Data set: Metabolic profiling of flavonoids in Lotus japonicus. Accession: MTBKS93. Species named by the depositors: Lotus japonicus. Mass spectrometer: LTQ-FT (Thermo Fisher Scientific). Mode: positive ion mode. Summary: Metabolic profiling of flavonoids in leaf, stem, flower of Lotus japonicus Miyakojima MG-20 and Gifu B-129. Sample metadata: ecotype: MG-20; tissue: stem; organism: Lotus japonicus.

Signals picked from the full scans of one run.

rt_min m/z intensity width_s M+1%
49.54 266.2324 4.0e4 5 -
49.57 959.4838 2.7e4 17 61
49.58 380.0321 2.8e4 32 -
49.58 235.1803 1.6e4 6 -
49.60 304.6405 1.5e4 12 -
49.61 1119.6784 3.7e4 4 -
49.61 378.0350 6.8e4 27 -
49.61 1101.6550 2.2e4 6 -
49.68 562.8433 2.0e4 29 -
49.69 271.1877 2.6e4 5 -
49.71 266.2324 3.9e4 7 -
49.71 870.4321 1.6e4 13 -
49.72 250.2094 3.3e4 4 -
49.74 376.0378 5.9e4 7 -
49.77 550.8483 2.2e4 28 -
49.77 235.1803 1.7e4 4 -
49.77 729.2427 1.5e4 12 -
49.78 538.1883 1.7e4 4 -
49.79 266.2324 3.8e4 5 -
49.81 540.6119 2.6e4 8 -
49.82 728.2392 4.1e4 14 -
49.83 814.9681 1.4e4 3 -
49.83 249.2058 4.1e4 22 -
49.83 266.2323 4.1e4 4 -
49.83 271.1878 2.6e4 9 -
49.86 1126.6461 3.7e4 5 -
49.90 374.5646 1.4e4 30 -
49.91 551.8518 2.6e4 4 -
49.91 1109.6609 1.9e4 7 -
49.91 249.2059 3.6e4 8 -
49.91 235.1804 1.6e4 6 -
49.92 540.9467 4.4e4 3 -
49.93 266.2324 3.5e4 8 -
49.93 561.8319 3.4e4 354 67
49.93 304.6406 1.7e4 10 -
49.93 374.5609 1.5e4 320 -
49.94 207.1609 7.8e4 3 -
49.94 380.0334 7.2e4 3 -
49.94 562.3413 5.3e4 663 -
49.96 1175.5832 2.6e4 8 65
